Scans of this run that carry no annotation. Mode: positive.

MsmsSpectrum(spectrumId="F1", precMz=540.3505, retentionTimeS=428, peakList={81.075: 14, 103.044: 23, 117.095: 49, 131.075: 62, 157.125: 13, 175.137: 33, 223.129: 13, 230.116: 14, 233.176: 18, 259.145: 13, 303.144: 24, 361.195: 22, 366.323: 15, 419.230: 24, 477.271: 20, 504.329: 100, 504.834: 57, 505.337: 20, 511.341: 26, 511.838: 25, 535.303: 17, 537.313: 16})

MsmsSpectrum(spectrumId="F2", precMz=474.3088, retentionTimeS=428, peakList={95.090: 7, 105.073: 6, 107.090: 5, 109.105: 7, 119.092: 9, 121.104: 8, 131.074: 14, 135.122: 13, 139.029: 6, 149.100: 6, 151.077: 5, 163.114: 7, 165.095: 64, 180.075: 9, 181.084: 8, 201.097: 14, 203.113: 15, 205.126: 10, 230.121: 8, 231.145: 7, 245.159: 6, 259.143: 6, 345.188: 5, 429.282: 8, 438.236: 10, 438.292: 100, 438.792: 47, 439.291: 24, 471.329: 7})

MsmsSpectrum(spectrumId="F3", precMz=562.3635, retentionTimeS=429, peakList={87.051: 17, 93.075: 19, 117.095: 62, 131.073: 64, 133.091: 17, 147.119: 27, 157.125: 19, 159.121: 24, 161.139: 17, 175.137: 38, 230.121: 20, 255.159: 24, 289.129: 25, 347.169: 37, 405.214: 26, 463.252: 26, 526.339: 100, 526.840: 54, 527.343: 23, 533.351: 48, 533.853: 26, 559.314: 31, 559.380: 36, 560.317: 17, 560.362: 31})

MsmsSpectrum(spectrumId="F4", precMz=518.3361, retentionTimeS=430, peakList={103.044: 42, 117.096: 79, 118.101: 19, 131.077: 20, 149.099: 18, 157.127: 20, 175.136: 47, 184.076: 21, 216.104: 23, 221.155: 20, 317.163: 36, 371.238: 21, 375.199: 61, 429.281: 19, 433.237: 49, 482.320: 100, 482.819: 43, 483.328: 28, 489.327: 87, 489.826: 51, 491.282: 29, 515.271: 47, 515.335: 44, 515.371: 57, 516.260: 19, 516.326: 17, 516.368: 26})

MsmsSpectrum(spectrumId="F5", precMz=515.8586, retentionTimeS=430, peakList={99.086: 16, 103.043: 42, 117.095: 29, 131.072: 27, 157.122: 27, 175.137: 25, 317.156: 17, 371.237: 19, 375.204: 36, 389.258: 17, 433.239: 18, 482.312: 34, 489.323: 25, 491.285: 46, 513.320: 58, 513.362: 56, 514.264: 100, 514.321: 21, 514.358: 24})

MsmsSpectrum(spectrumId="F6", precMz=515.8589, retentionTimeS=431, peakList={59.053: 16, 103.044: 30, 117.095: 48, 175.136: 30, 187.082: 18, 313.202: 23, 317.160: 21, 375.200: 23, 433.240: 35, 482.295: 19, 482.818: 20, 489.325: 32, 489.821: 23, 491.285: 48, 492.287: 26, 513.325: 55, 514.258: 100, 514.320: 36})

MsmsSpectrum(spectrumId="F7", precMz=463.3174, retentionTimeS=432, peakList={105.076: 4, 109.104: 6, 131.073: 15, 135.122: 6, 137.137: 4, 147.122: 5, 151.080: 100, 152.082: 9, 165.095: 12, 191.110: 12, 205.127: 7, 241.199: 6, 315.225: 5, 345.193: 5, 460.329: 8, 461.287: 7})

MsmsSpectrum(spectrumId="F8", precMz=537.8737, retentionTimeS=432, peakList={87.049: 40, 121.106: 41, 131.071: 75, 313.199: 54, 419.233: 44, 477.266: 34, 494.357: 35, 497.360: 100, 499.374: 43, 504.336: 34, 511.331: 89, 511.842: 56, 535.328: 81, 536.331: 39})

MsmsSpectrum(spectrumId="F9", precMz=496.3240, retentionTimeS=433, peakList={81.075: 17, 95.089: 25, 98.988: 32, 109.104: 21, 116.075: 27, 155.016: 100, 165.094: 40, 313.202: 23, 331.177: 23, 333.243: 20, 389.221: 20, 447.259: 18, 460.302: 36, 467.275: 20, 467.310: 60, 467.822: 19, 477.301: 34, 493.290: 29, 493.331: 22, 494.301: 29, 494.358: 17})

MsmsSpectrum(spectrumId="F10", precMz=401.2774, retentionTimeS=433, peakList={81.075: 3, 95.091: 2, 107.092: 3, 119.090: 3, 121.106: 3, 123.084: 7, 123.120: 2, 133.103: 4, 135.085: 4, 135.121: 5, 137.063: 6, 147.121: 5, 149.099: 3, 149.136: 6, 151.079: 100, 152.082: 15, 153.093: 2, 159.120: 4, 161.102: 2, 161.136: 3, 175.150: 3, 176.087: 2, 177.095: 10, 177.134: 2, 189.092: 3, 190.098: 2, 191.110: 34, 192.111: 3, 201.164: 3, 203.184: 3, 205.126: 20, 215.182: 4, 257.231: 2, 263.205: 4, 383.265: 2})

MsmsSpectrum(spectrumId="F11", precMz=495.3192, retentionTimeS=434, peakList={98.989: 36, 116.077: 30, 117.095: 19, 119.089: 17, 135.122: 16, 155.014: 100, 165.094: 44, 184.076: 20, 203.108: 14, 331.175: 20, 389.215: 23, 389.253: 16, 447.260: 28, 447.294: 19, 460.300: 18, 467.313: 47, 467.811: 35, 477.300: 17, 479.357: 17, 493.293: 52, 493.347: 30})

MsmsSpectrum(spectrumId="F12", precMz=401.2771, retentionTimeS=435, peakList={69.077: 7, 93.077: 10, 95.091: 12, 109.107: 8, 121.106: 6, 135.121: 8, 147.120: 16, 149.138: 10, 151.080: 100, 152.083: 16, 161.138: 10, 163.080: 5, 163.115: 6, 165.093: 5, 175.115: 7, 175.153: 6, 177.095: 6, 189.095: 5, 191.110: 44, 201.170: 7, 203.185: 8, 205.126: 7, 257.232: 10, 385.350: 7})

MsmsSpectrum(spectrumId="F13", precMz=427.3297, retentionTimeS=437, peakList={81.075: 2, 95.089: 4, 109.107: 3, 119.089: 3, 121.107: 2, 123.085: 4, 123.122: 2, 133.106: 4, 135.084: 3, 135.121: 3, 137.064: 2, 145.106: 2, 147.122: 2, 149.135: 3, 151.079: 100, 152.083: 10, 153.131: 3, 161.136: 3, 165.094: 2, 175.152: 3, 177.097: 4, 177.167: 2, 189.097: 3, 191.110: 17, 191.183: 3, 192.113: 2, 203.185: 2, 205.124: 8, 217.127: 2, 287.204: 2, 321.211: 2, 339.223: 15, 340.224: 3, 357.233: 12, 358.242: 2, 375.243: 4})

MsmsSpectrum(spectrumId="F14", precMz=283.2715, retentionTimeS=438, peakList={67.060: 8, 69.076: 50, 71.090: 9, 73.071: 6, 79.060: 40, 81.075: 46, 83.054: 18, 83.091: 73, 84.093: 8, 85.107: 7, 91.059: 13, 93.075: 68, 95.090: 60, 97.070: 57, 97.106: 74, 107.090: 92, 109.105: 45, 111.086: 34, 111.121: 18, 115.081: 8, 121.106: 98, 122.108: 8, 123.122: 12, 125.100: 30, 135.120: 100, 136.125: 8, 139.115: 54, 149.137: 71, 153.131: 27, 163.153: 38, 167.113: 7, 167.149: 17, 177.167: 21, 191.184: 15, 247.244: 18, 265.255: 7})

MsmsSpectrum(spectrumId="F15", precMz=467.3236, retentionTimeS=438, peakList={95.090: 3, 107.088: 3, 151.080: 8, 152.084: 6, 161.138: 4, 166.086: 3, 167.113: 3, 194.131: 7, 242.149: 3, 257.086: 4, 261.179: 3, 317.248: 100, 318.251: 25, 339.226: 4, 357.233: 4, 464.317: 4, 465.302: 37})

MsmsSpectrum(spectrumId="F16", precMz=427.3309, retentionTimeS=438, peakList={81.074: 2, 95.090: 3, 107.092: 2, 109.106: 3, 119.091: 2, 121.106: 3, 123.084: 5, 123.122: 3, 135.086: 2, 135.121: 5, 137.062: 4, 147.120: 2, 149.136: 3, 151.079: 100, 152.083: 13, 153.131: 2, 161.136: 2, 163.079: 2, 165.095: 11, 177.095: 5, 177.167: 1, 178.098: 1, 189.093: 2, 191.110: 22, 192.114: 2, 201.166: 1, 203.112: 3, 203.183: 1, 205.127: 14, 219.137: 1, 321.215: 4, 339.223: 15, 340.228: 3, 357.234: 12, 358.232: 2, 375.242: 4})

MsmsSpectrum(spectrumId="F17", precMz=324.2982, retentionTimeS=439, peakList={62.066: 18, 67.060: 30, 69.075: 17, 79.059: 18, 81.075: 84, 83.091: 24, 91.058: 21, 93.075: 39, 95.090: 100, 97.069: 8, 97.106: 11, 98.065: 11, 105.053: 6, 105.073: 20, 107.090: 33, 109.106: 57, 110.107: 8, 111.122: 7, 119.090: 26, 121.105: 32, 123.120: 18, 133.105: 31, 135.120: 20, 137.136: 13, 147.119: 23, 149.136: 12, 151.155: 7, 153.130: 9, 161.136: 17, 163.151: 8, 175.153: 11, 247.247: 9, 263.239: 7, 293.211: 7, 306.284: 81, 307.270: 52})

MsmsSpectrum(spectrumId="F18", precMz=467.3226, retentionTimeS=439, peakList={95.090: 6, 133.105: 6, 151.079: 8, 194.130: 12, 317.248: 100, 318.250: 25, 413.348: 6, 465.299: 60})

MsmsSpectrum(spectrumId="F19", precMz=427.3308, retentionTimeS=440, peakList={93.075: 3, 95.091: 2, 107.091: 3, 109.105: 4, 121.104: 2, 123.087: 2, 123.120: 3, 135.123: 8, 137.065: 2, 137.136: 2, 147.122: 5, 149.138: 3, 151.080: 100, 152.082: 13, 159.121: 3, 161.135: 2, 163.081: 2, 163.152: 2, 165.095: 12, 166.098: 2, 175.116: 3, 177.095: 5, 177.168: 2, 189.093: 2, 191.110: 21, 192.115: 2, 203.182: 2, 204.115: 2, 205.125: 9, 219.139: 2, 321.208: 2, 339.223: 19, 340.226: 3, 357.234: 17, 358.240: 3, 375.241: 4})

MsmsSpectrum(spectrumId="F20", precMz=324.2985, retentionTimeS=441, peakList={62.067: 13, 67.060: 24, 69.076: 11, 70.035: 6, 79.059: 16, 81.075: 63, 82.079: 7, 83.091: 15, 91.059: 20, 93.074: 33, 95.090: 100, 96.093: 10, 97.070: 9, 97.107: 8, 98.064: 6, 105.047: 7, 105.075: 18, 107.090: 25, 109.106: 44, 119.090: 23, 121.105: 15, 123.121: 22, 133.105: 17, 135.121: 15, 137.136: 10, 147.120: 16, 149.139: 9, 151.151: 6, 161.139: 8, 163.152: 10, 184.209: 10, 186.224: 36, 245.228: 8, 263.239: 7, 306.282: 68, 307.267: 25})

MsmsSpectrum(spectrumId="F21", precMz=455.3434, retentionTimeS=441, peakList={95.090: 8, 109.103: 7, 115.041: 100, 133.107: 7, 135.121: 10, 145.103: 8, 151.080: 12, 159.119: 10, 165.096: 19, 201.129: 6, 215.181: 7, 363.289: 12, 453.262: 23})

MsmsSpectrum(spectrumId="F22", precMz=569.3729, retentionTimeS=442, peakList={103.045: 23, 117.095: 83, 118.097: 21, 131.075: 59, 142.944: 14, 157.126: 15, 163.102: 17, 165.093: 100, 166.096: 21, 175.137: 60, 209.099: 14, 233.178: 32, 255.162: 24, 303.147: 45, 313.200: 36, 331.215: 18, 361.189: 28, 371.238: 22, 419.232: 41, 429.281: 14, 477.271: 46, 487.326: 19, 533.349: 78, 533.848: 59, 534.353: 30, 535.311: 25, 540.357: 62, 540.862: 32})

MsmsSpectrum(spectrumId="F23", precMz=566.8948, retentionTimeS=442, peakList={87.050: 17, 89.065: 13, 99.087: 20, 103.044: 40, 115.079: 20, 117.095: 70, 131.074: 62, 132.107: 14, 165.097: 48, 175.136: 100, 233.176: 36, 285.136: 14, 313.202: 27, 331.217: 13, 361.183: 30, 371.243: 13, 389.259: 15, 419.233: 24, 477.267: 34, 533.348: 64, 533.848: 34, 535.305: 21, 540.361: 62, 540.854: 21, 563.366: 19, 564.407: 13, 565.333: 18})

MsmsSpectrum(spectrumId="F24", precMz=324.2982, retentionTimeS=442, peakList={62.066: 2, 67.060: 3, 69.076: 1, 79.058: 2, 81.076: 11, 83.090: 2, 91.059: 4, 93.076: 6, 95.090: 18, 97.069: 2, 97.108: 2, 105.049: 2, 105.075: 4, 107.090: 6, 109.106: 8, 119.089: 4, 121.106: 6, 123.121: 3, 130.091: 2, 133.106: 5, 137.139: 2, 147.123: 3, 149.137: 2, 151.152: 1, 159.118: 2, 163.154: 3, 177.169: 2, 184.208: 10, 186.226: 100, 187.226: 8, 263.241: 2, 306.281: 11, 307.265: 6})

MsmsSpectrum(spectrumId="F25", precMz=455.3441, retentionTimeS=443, peakList={95.092: 12, 115.040: 100, 116.045: 9, 123.120: 20, 133.107: 14, 147.121: 10, 151.079: 11, 161.138: 11, 165.095: 18, 189.167: 9, 363.289: 25, 364.296: 8, 453.264: 18})

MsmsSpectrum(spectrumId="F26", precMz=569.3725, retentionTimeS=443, peakList={87.049: 18, 99.085: 13, 103.042: 32, 108.091: 14, 117.095: 70, 131.073: 33, 133.106: 14, 147.070: 18, 157.108: 16, 163.101: 13, 165.095: 100, 175.134: 39, 233.180: 13, 238.122: 19, 303.147: 27, 313.199: 22, 331.214: 15, 361.183: 39, 389.255: 21, 419.230: 32, 429.290: 16, 477.269: 47, 478.275: 26, 533.346: 27, 533.850: 33, 535.311: 32, 540.361: 66, 540.866: 61, 541.363: 15})

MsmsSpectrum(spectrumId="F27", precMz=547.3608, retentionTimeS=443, peakList={87.049: 32, 99.086: 17, 103.044: 54, 108.090: 17, 115.079: 32, 117.095: 100, 131.073: 48, 146.987: 17, 157.106: 17, 157.128: 24, 175.137: 44, 233.179: 20, 236.074: 23, 317.156: 34, 371.240: 18, 375.198: 38, 389.256: 26, 429.284: 19, 433.243: 40, 434.244: 15, 487.284: 33, 491.278: 30, 505.319: 27, 511.340: 69, 511.839: 34, 512.340: 22, 518.344: 70, 518.852: 35, 519.348: 20, 523.334: 19, 544.317: 17, 545.360: 32})

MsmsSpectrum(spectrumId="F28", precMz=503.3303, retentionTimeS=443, peakList={131.074: 17, 132.081: 5, 192.053: 6, 201.101: 12, 230.121: 11, 389.256: 4, 467.311: 100, 467.814: 71, 468.270: 5, 468.318: 21, 468.808: 5, 500.343: 8, 500.379: 7, 501.355: 29})

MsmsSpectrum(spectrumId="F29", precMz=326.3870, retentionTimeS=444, peakList={67.060: 3, 81.076: 5, 95.090: 7, 109.106: 3, 133.106: 3, 184.210: 11, 186.226: 100, 187.228: 15, 306.280: 3, 307.272: 2})

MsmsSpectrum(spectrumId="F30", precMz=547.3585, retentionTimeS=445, peakList={81.035: 22, 87.049: 24, 103.044: 69, 104.111: 27, 115.082: 21, 117.095: 96, 131.072: 39, 159.120: 21, 175.136: 66, 184.078: 36, 233.179: 25, 236.078: 28, 255.162: 36, 313.204: 43, 317.156: 50, 331.210: 27, 357.187: 20, 375.196: 53, 389.239: 18, 429.279: 26, 433.244: 66, 487.281: 36, 491.284: 62, 492.287: 31, 505.316: 19, 511.343: 66, 518.339: 100, 518.848: 49, 519.345: 24, 523.335: 32, 545.360: 49})

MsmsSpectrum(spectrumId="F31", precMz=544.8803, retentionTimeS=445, peakList={87.051: 28, 103.043: 89, 107.091: 32, 108.092: 25, 109.110: 25, 117.095: 100, 131.073: 45, 157.124: 32, 161.081: 38, 175.137: 67, 233.179: 56, 234.182: 22, 236.076: 26, 313.202: 25, 317.161: 31, 331.218: 28, 375.203: 46, 389.257: 30, 433.240: 70, 434.248: 31, 487.288: 38, 488.278: 33, 491.276: 60, 511.316: 40, 511.839: 26, 518.348: 80, 518.844: 53, 543.309: 34})

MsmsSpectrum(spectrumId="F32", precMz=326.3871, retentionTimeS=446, peakList={67.062: 3, 71.092: 2, 81.075: 4, 83.091: 4, 95.092: 7, 107.089: 2, 109.105: 5, 119.091: 2, 121.107: 3, 133.105: 3, 147.119: 2, 184.209: 13, 186.226: 100, 187.228: 9, 306.282: 5})

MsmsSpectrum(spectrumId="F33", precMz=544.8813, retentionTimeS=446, peakList={87.047: 32, 103.044: 46, 117.095: 100, 153.096: 26, 161.086: 28, 175.134: 39, 233.173: 31, 313.200: 48, 317.160: 39, 375.200: 67, 433.246: 45, 434.261: 28, 487.279: 27, 491.291: 60, 518.351: 62, 518.845: 42, 542.309: 40, 543.302: 36, 543.354: 52})

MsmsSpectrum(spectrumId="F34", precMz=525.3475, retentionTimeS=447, peakList={86.101: 6, 104.112: 29, 117.094: 11, 125.003: 5, 131.075: 10, 184.075: 100, 185.078: 5, 233.179: 6, 331.183: 4, 341.307: 20, 389.214: 8, 447.244: 4, 496.332: 12, 497.337: 7, 505.302: 6, 505.335: 5, 506.370: 4, 523.348: 6})

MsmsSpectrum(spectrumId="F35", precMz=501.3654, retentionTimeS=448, peakList={115.080: 13, 117.097: 19, 131.073: 15, 337.277: 15, 347.258: 14, 467.311: 82, 467.808: 39, 468.327: 12, 498.325: 22, 498.365: 21, 499.350: 82, 499.374: 100})

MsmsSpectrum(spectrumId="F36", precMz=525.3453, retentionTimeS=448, peakList={81.077: 4, 86.102: 4, 87.048: 5, 104.111: 19, 109.107: 4, 117.095: 14, 125.005: 9, 131.074: 4, 165.096: 4, 175.138: 11, 184.077: 100, 185.079: 7, 255.161: 6, 258.114: 4, 313.203: 5, 331.171: 7, 341.307: 16, 342.309: 4, 389.216: 7, 390.221: 4, 447.265: 4, 448.260: 4, 487.322: 11, 496.331: 21, 496.832: 10, 497.333: 5, 505.300: 5, 506.300: 4, 506.357: 5, 522.346: 4})

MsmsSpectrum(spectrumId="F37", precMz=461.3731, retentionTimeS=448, peakList={81.075: 3, 95.090: 5, 107.089: 6, 109.106: 4, 119.089: 5, 121.105: 4, 123.121: 8, 133.106: 3, 135.121: 9, 137.101: 5, 137.138: 3, 145.105: 3, 147.123: 3, 149.100: 9, 151.079: 9, 161.135: 3, 163.114: 6, 163.154: 3, 165.095: 100, 166.099: 12, 175.115: 3, 189.167: 3, 191.113: 7, 205.122: 11, 219.145: 4, 321.241: 4, 425.341: 6, 426.353: 3, 443.352: 4, 459.297: 3})

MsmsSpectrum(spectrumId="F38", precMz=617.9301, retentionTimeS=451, peakList={87.049: 7, 89.063: 6, 103.040: 8, 103.081: 11, 117.094: 20, 131.074: 100, 175.137: 24, 189.116: 13, 195.006: 7, 233.180: 12, 247.165: 6, 321.245: 31, 475.981: 6, 540.011: 12, 584.387: 89, 584.888: 42, 585.393: 14, 591.889: 6, 614.902: 9, 615.385: 7, 615.425: 6, 616.371: 11})

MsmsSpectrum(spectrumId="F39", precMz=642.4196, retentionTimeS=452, peakList={103.045: 7, 103.080: 7, 115.078: 4, 117.096: 25, 131.075: 32, 141.023: 5, 165.095: 100, 166.097: 8, 175.135: 12, 189.116: 7, 199.025: 5, 233.179: 9, 321.237: 5, 341.120: 4, 371.176: 4, 389.249: 5, 429.373: 8, 468.376: 4, 469.366: 74, 470.368: 20, 606.405: 31, 606.902: 21, 607.401: 8, 613.411: 8, 639.338: 4})

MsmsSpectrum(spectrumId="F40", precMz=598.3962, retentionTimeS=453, peakList={85.069: 9, 103.079: 16, 105.073: 8, 117.095: 73, 123.047: 15, 131.074: 86, 133.092: 14, 175.136: 54, 186.129: 10, 189.119: 8, 233.180: 11, 303.146: 13, 337.255: 11, 361.181: 8, 389.256: 8, 403.364: 14, 419.224: 8, 447.297: 10, 457.335: 9, 462.275: 13, 535.303: 12, 562.373: 100, 562.874: 61, 563.374: 26, 569.380: 23, 569.886: 9})

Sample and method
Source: Mus musculus
Acquired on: impact
Study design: Fecal metabolomics of mice infected with Trypanosoma cruzi (Chagas disease model) compared with uninfected mice. Feces were collected repeatedly from before infection up to 90 days post-infection.
Treatment: Trypanosoma cruzi infection (CL+Luc)
Infection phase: post
Latitude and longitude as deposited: 32.84 N, 117.26 W
Method: LC-MS C18 positive ESI, maXis Impact
Extract: 50% methanol
Material: feces
Health: Chagas disease (infected)
Time: day 3 post-infection
